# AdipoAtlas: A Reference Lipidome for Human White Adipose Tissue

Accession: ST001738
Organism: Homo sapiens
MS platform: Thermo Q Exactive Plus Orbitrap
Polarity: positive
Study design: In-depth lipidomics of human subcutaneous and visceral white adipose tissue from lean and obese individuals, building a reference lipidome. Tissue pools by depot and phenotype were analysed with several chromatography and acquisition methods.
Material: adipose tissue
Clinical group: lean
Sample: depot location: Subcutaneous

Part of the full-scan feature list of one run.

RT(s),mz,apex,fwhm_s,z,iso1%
558,382.357,8.0e5,7,1,27
558,407.355,7.2e5,8,-,-
559,266.284,1.6e6,8,1,18
559,125.986,1.3e6,17,-,-
559,389.326,6.1e5,9,-,-
559,213.185,9.2e5,9,-,-
559,116.107,6.7e5,7,-,-
560,785.710,3.6e6,7,1,49
560,334.310,3.1e6,21,1,26
560,364.357,1.4e6,9,1,33
560,374.326,9.8e5,9,1,23
560,428.337,5.3e5,9,-,-
560,408.308,8.5e5,10,-,-
561,244.191,8.1e5,9,1,12
562,763.728,6.4e5,7,-,-
562,382.381,9.7e5,7,1,26
562,476.394,8.7e5,9,1,31
563,228.196,2.5e6,10,1,13
563,214.095,1.1e6,60,1,25
564,214.085,1.1e6,12,-,-
565,177.055,1.3e6,10,-,-
565,445.367,6.7e5,11,-,-
566,141.000,3.8e6,5,-,-
566,159.011,9.5e5,6,-,-
566,464.410,7.5e5,8,-,-
566,508.376,6.3e5,18,-,-
566,166.094,1.4e6,9,-,-
566,664.449,5.6e5,9,-,-
567,469.365,3.2e6,9,1,38
567,468.357,2.7e6,11,-,-
567,485.339,1.9e6,9,-,-
567,492.441,1.8e6,9,1,33
567,446.375,1.3e6,10,-,-
567,121.966,7.6e5,2,-,-
567,484.331,5.3e5,11,-,-
567,663.780,8.6e5,13,3,90
567,223.096,6.9e5,39,-,-
568,100.076,6.1e6,4,-,-
568,345.300,1.3e6,9,1,20
568,362.326,1.1e6,9,-,-
569,118.065,2.2e6,11,-,-
569,214.084,1.4e6,9,-,-
569,486.342,6.1e5,10,-,-
569,288.922,1.6e6,72,-,-
569,367.282,1.3e6,9,-,-
569,649.105,9.6e5,15,3,119
569,459.344,9.2e5,13,-,-
569,432.368,8.4e5,9,-,-
572,649.774,7.3e5,14,-,-
572,480.426,5.6e5,9,-,-
573,223.133,2.4e6,9,1,16
573,220.934,1.0e6,76,-,-
573,216.923,6.9e5,65,-,-
573,356.909,5.7e5,71,-,-
574,214.084,1.2e6,12,-,-
575,270.279,1.4e6,10,1,18
576,634.430,1.4e6,14,3,106
576,285.298,9.0e5,16,-,-
576,164.013,7.1e5,172,-,-
577,146.980,5.0e6,42,-,-
577,121.966,7.3e5,16,-,-
578,379.318,7.9e5,9,1,27
579,100.076,6.0e6,11,-,-
579,284.295,4.7e6,15,-,-
580,619.754,1.7e6,14,3,106
580,199.189,1.5e6,4,-,-
581,141.000,4.1e6,26,-,-
581,226.951,2.0e6,82,-,-
582,605.748,1.0e6,15,-,-
582,214.084,1.1e6,8,-,-
584,100.076,6.0e6,5,-,-
585,605.414,2.0e6,15,1,7
585,591.073,1.2e6,14,-,-
585,877.090,6.3e5,13,2,54
586,591.407,5.3e5,12,-,-
587,605.079,2.0e6,17,-,-
587,876.588,6.8e5,13,1,50
587,590.404,2.1e6,14,3,108
587,177.055,1.3e6,31,-,-
587,164.013,7.0e5,8,-,-
588,159.011,1.0e6,23,-,-
589,214.084,1.3e6,10,-,-
589,223.096,6.4e5,4,-,-
589,337.271,5.8e5,9,1,21
590,328.321,1.3e6,9,1,22
590,401.341,2.6e6,11,1,31
590,575.728,1.8e6,15,3,100
590,855.578,5.3e5,14,-,-
591,855.077,1.1e6,16,-,-
591,431.313,1.0e6,15,1,25
591,436.399,7.3e5,9,-,-
593,561.387,1.1e6,12,-,-
593,854.575,1.0e6,15,-,-
593,561.722,5.3e5,14,-,-
594,214.085,1.1e6,11,-,-
594,214.085,8.5e5,2,-,-
594,223.133,8.1e5,6,-,-
594,576.397,8.5e5,12,-,-
595,561.053,1.1e6,16,-,-
595,833.565,7.3e5,16,-,-
595,118.065,2.2e6,23,-,-
596,146.980,4.5e6,21,-,-
597,410.301,4.2e6,8,1,24
597,832.562,1.5e6,16,2,99
597,453.295,5.5e5,16,1,34
598,199.189,1.5e6,26,-,-
599,339.287,2.3e6,9,1,22
599,114.092,1.2e6,40,-,-
600,431.169,8.7e5,8,1,22
601,546.378,5.7e5,14,3,108
602,177.055,1.4e6,6,-,-
602,365.302,2.2e6,10,1,24
602,125.986,1.5e6,44,-,-
602,164.920,8.8e5,159,-,-
602,223.096,6.7e5,16,-,-
603,436.317,4.4e6,9,1,26
603,102.092,3.9e6,24,1,5
603,788.536,2.2e6,15,2,96
603,810.549,2.1e6,16,2,87
606,141.000,4.0e6,4,-,-
607,534.374,3.3e6,12,1,30
607,149.023,2.0e6,49,-,-
607,125.986,1.5e6,4,-,-
607,214.084,1.0e6,15,-,-
607,789.539,1.0e6,15,-,-
608,482.360,4.8e6,12,-,-
608,102.092,2.7e6,4,-,-
608,223.096,7.2e5,6,-,-
608,283.205,5.7e5,8,2,44
608,426.394,5.8e5,10,-,-
609,909.783,2.1e6,8,1,57
609,214.095,1.2e6,12,-,-
609,491.386,5.2e5,8,-,-
610,766.523,2.1e6,16,-,-
610,492.383,2.0e6,10,1,36
610,141.000,4.0e6,9,-,-
610,214.085,9.9e5,7,-,-
611,483.364,1.4e6,12,-,-
611,767.024,1.8e6,17,-,-
611,193.086,1.2e6,5,-,-
611,524.345,9.0e5,9,-,-
612,186.044,8.2e5,186,-,-
612,444.389,5.6e5,6,-,-
612,433.331,3.5e6,9,1,29
612,125.986,1.6e6,12,-,-
612,362.236,7.8e5,10,1,25
612,625.447,6.6e5,10,1,46
612,383.315,6.1e5,8,1,24
613,102.092,3.1e6,9,-,-
613,285.298,2.6e6,10,1,12
613,744.510,2.2e6,16,-,-
613,389.197,1.7e6,14,1,22
613,193.086,1.4e6,5,1,14
613,177.055,1.4e6,19,-,-
613,501.355,5.4e5,12,-,-
613,767.526,1.1e6,14,-,-
614,327.227,6.2e5,12,-,-
615,332.292,1.6e6,9,-,-
616,395.214,2.0e6,15,1,26
616,400.378,1.8e6,9,1,26
616,422.360,8.5e5,9,1,30
616,551.425,8.4e5,7,1,42
616,164.013,7.6e5,29,-,-
616,745.011,1.9e6,15,2,50
617,118.065,2.3e6,12,-,-
618,396.383,1.1e6,9,-,-
618,392.373,9.4e5,10,-,-
618,279.159,2.3e6,12,1,21
618,223.096,7.2e5,7,-,-
619,214.095,1.2e6,21,-,-
619,722.998,1.5e6,15,1,15
619,167.034,7.4e5,10,1,11
619,723.500,6.2e5,17,-,-
620,199.189,1.6e6,9,-,-
620,103.956,1.5e6,66,-,-
620,232.119,7.5e5,113,-,-
621,436.342,4.6e6,8,1,26
621,223.096,7.5e5,6,-,-
621,457.184,5.3e5,24,-,-
622,214.084,1.3e6,10,-,-
622,114.092,1.2e6,6,-,-
623,567.420,2.2e6,9,1,45
623,722.497,1.7e6,17,-,-
623,549.409,3.2e6,9,1,43
623,102.092,2.6e6,5,-,-
624,429.240,1.8e6,7,1,25
625,141.000,3.9e6,10,-,-
625,214.084,1.2e6,9,-,-
625,160.023,5.6e5,28,-,-
626,700.484,1.4e6,18,2,79
626,565.404,1.0e6,10,1,39
628,102.092,3.1e6,5,-,-
628,223.096,6.9e5,6,-,-
629,141.000,3.5e6,3,-,-
632,141.000,3.9e6,7,-,-
633,118.065,2.2e6,8,-,-
633,214.085,1.4e6,19,-,-
633,102.092,2.9e6,5,-,-
634,393.297,2.5e6,10,1,23
634,177.055,1.3e6,11,-,-
